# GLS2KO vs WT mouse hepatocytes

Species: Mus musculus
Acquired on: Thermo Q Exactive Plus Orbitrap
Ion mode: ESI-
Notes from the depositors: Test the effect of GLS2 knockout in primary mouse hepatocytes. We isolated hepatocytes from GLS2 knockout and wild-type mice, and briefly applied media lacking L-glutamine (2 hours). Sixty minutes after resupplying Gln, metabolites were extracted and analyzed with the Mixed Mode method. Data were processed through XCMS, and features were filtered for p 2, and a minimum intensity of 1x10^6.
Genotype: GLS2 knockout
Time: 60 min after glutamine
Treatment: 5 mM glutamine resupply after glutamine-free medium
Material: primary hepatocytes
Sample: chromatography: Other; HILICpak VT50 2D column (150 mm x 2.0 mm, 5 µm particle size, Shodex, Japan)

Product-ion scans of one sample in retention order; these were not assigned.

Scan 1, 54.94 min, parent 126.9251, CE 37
{126.905;1000 127.050;5}

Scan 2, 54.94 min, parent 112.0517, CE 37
{50.659;95 53.674;88 85.132;93 90.491;100 112.052;1000}

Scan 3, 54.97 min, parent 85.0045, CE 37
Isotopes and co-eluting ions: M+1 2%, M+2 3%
{57.993;62 72.226;15 72.229;13 85.004;1000}

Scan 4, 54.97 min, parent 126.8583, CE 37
{126.905;1000 127.049;6}

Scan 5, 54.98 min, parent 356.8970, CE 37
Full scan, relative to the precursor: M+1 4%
{126.905;1000}

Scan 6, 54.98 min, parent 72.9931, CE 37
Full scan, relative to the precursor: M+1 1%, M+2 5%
{72.993;1000}

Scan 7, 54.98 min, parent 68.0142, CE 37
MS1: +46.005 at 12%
{50.003;918 68.014;1000}

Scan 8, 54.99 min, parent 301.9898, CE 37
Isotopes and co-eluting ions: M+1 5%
{102.056;35 126.905;1000}

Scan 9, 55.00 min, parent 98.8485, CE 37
{82.954;1000}

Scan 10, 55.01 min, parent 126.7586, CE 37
{126.905;1000}

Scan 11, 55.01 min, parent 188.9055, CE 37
{60.130;666 108.490;943 119.651;642 123.660;616 126.905;1000 130.246;583 134.153;800 180.597;747}

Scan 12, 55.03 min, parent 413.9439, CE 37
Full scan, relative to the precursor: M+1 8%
{126.905;1000}

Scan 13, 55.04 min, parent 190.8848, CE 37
{53.641;21 62.384;20 72.554;27 79.436;20 92.198;18 114.708;19 174.890;327 190.885;1000}

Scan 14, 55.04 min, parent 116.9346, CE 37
{63.962;53 73.029;874 73.881;56 75.957;61 90.010;274 99.926;86 116.935;1000}

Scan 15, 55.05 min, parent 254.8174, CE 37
{126.905;1000 254.817;94}

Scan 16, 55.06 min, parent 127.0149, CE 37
{126.905;1000 127.049;6}

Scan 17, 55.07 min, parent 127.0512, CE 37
{126.905;1000}

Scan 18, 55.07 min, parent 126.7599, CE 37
{126.905;1000}

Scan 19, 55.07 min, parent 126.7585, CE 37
{126.905;1000 127.048;6}

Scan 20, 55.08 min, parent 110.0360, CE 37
{58.030;1000 61.587;582 76.467;683 78.121;623 87.687;721 110.036;757}

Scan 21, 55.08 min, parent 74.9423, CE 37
{72.993;1000}

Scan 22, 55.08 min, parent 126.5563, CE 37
{126.905;1000}

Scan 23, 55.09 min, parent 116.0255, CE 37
{60.309;126 70.519;140 72.495;214 82.095;121 89.014;939 116.026;1000}

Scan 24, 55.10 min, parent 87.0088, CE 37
{51.700;913 55.616;1000}

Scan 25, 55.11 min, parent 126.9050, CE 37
{126.905;1000 127.052;6}

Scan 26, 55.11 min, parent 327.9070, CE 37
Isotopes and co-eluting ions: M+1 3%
{126.905;1000}

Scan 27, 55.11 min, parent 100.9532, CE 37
{84.951;1000}

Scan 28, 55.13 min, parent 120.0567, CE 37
{68.965;66 105.033;70 120.057;1000}

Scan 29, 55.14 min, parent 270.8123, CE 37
{126.905;1000}

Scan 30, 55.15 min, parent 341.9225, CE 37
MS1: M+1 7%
{126.905;1000}

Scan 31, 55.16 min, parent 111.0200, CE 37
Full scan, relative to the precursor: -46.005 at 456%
{64.917;793 70.099;776 81.559;744 85.474;705 111.020;1000}

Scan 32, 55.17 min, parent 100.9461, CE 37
{70.988;5 84.951;42 100.946;1000}

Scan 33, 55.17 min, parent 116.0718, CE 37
{59.775;116 67.356;109 89.015;1000 90.018;107 93.332;103}

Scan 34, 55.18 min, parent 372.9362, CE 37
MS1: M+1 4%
{126.905;1000}

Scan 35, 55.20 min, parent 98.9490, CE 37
{82.954;45 98.949;1000}

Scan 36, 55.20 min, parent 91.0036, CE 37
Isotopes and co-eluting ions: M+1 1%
{50.003;974 50.612;613 51.656;765 73.944;1000}

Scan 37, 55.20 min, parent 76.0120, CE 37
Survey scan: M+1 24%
{51.860;62 62.358;66 76.012;1000}

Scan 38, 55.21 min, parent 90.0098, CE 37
{53.821;241 90.010;1000}

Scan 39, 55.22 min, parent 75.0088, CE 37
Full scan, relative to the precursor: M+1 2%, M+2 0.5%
{72.993;71 75.009;1000}

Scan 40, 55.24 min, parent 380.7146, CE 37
{126.905;1000 380.715;108}
